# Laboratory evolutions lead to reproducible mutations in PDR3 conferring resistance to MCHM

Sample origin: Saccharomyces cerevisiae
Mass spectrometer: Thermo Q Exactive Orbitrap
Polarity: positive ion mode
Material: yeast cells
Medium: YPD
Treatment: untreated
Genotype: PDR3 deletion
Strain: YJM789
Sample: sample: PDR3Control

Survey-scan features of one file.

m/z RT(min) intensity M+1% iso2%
96.081 1.54 7.1e5 - -
104.071 1.54 5.6e5 - -
184.049 1.54 5.4e5 - -
211.119 1.54 4.8e5 - -
276.872 1.54 4.4e5 - -
337.161 1.54 4.3e5 - -
461.156 1.54 4.1e5 - -
217.119 1.54 3.6e5 - -
223.876 1.54 3.3e5 - -
90.092 1.54 2.3e5 - -
131.118 1.54 1.8e5 - -
743.152 1.54 1.7e5 - -
347.314 1.54 1.1e5 - -
274.873 1.55 2.5e6 - -
237.988 1.55 1.4e6 - -
148.097 1.55 9.9e5 - -
190.912 1.55 9.5e5 - -
112.896 1.55 8.8e5 - -
281.150 1.55 8.4e5 - -
179.028 1.55 6.9e5 - -
139.915 1.55 5.9e5 - -
297.004 1.55 5.5e5 - -
106.951 1.55 5.3e5 - -
148.043 1.55 5.1e5 - -
83.058 1.55 5.1e5 - -
237.087 1.55 4.4e5 - -
280.819 1.55 4.3e5 - -
300.192 1.55 3.3e5 - -
194.855 1.55 2.9e5 - -
114.893 1.55 2.7e5 - -
445.293 1.55 2.1e5 - -
305.136 1.55 1.2e5 - -
402.270 1.55 1.2e5 - -
312.132 1.56 1.8e6 - -
376.807 1.56 1.4e6 - -
350.088 1.56 9.8e5 - -
358.835 1.56 9.3e5 - -
626.693 1.56 8.9e5 - -
177.135 1.56 7.4e5 - -
79.993 1.56 7.0e5 - -
79.988 1.56 6.0e5 - -
442.796 1.56 5.5e5 - -
129.103 1.56 5.1e5 - -
165.114 1.56 4.3e5 - -
526.758 1.56 3.6e5 - -
210.883 1.56 2.8e5 - -
360.833 1.56 2.6e5 - -
712.652 1.56 2.5e5 - -
173.202 1.56 2.3e5 - -
382.763 1.56 1.3e5 - -
192.910 1.56 1.3e5 - -
141.913 1.56 1.1e5 - -
542.732 1.58 2.1e6 7 50
432.958 1.58 1.9e6 - -
299.020 1.58 1.6e6 - -
460.768 1.58 1.4e6 - -
516.920 1.58 1.2e6 - -
350.995 1.58 1.1e6 - -
188.034 1.58 1.1e6 - -
190.121 1.58 6.9e5 - -
171.113 1.58 6.7e5 - -
434.956 1.58 6.1e5 - -
294.844 1.58 6.0e5 - -
628.692 1.58 4.9e5 - -
249.062 1.58 4.7e5 - -
80.988 1.58 4.3e5 - -
121.017 1.58 4.2e5 - -
710.655 1.58 3.7e5 - -
123.928 1.58 3.6e5 - -
109.917 1.58 2.2e5 - -
122.930 1.58 2.0e5 - -
126.921 1.58 1.9e5 - -
83.072 1.58 1.5e5 - -
286.176 1.59 2.0e6 10 -
267.134 1.59 1.1e6 - -
324.132 1.59 5.5e5 - -
380.765 1.59 3.7e5 - -
306.147 1.59 3.2e5 - -
409.185 1.59 3.2e5 - -
462.766 1.59 2.9e5 - -
362.088 1.59 2.3e5 - -
393.023 1.59 1.8e5 - -
170.033 1.60 9.6e5 - -
371.230 1.60 7.1e5 - -
58.066 1.60 6.1e5 - -
296.804 1.60 4.6e5 - -
309.062 1.60 3.8e5 - -
159.092 1.60 2.5e5 - -
464.727 1.60 1.3e5 - -
425.916 1.62 2.4e6 - -
212.843 1.62 1.8e6 - -
147.044 1.62 1.3e6 - -
119.050 1.62 1.2e6 - -
357.240 1.62 1.1e6 23 -
137.079 1.62 8.8e5 - -
453.168 1.62 8.0e5 29 -
401.267 1.62 4.8e5 - -
277.105 1.62 4.6e5 - -
332.218 1.62 3.9e5 - -
214.841 1.62 3.9e5 - -
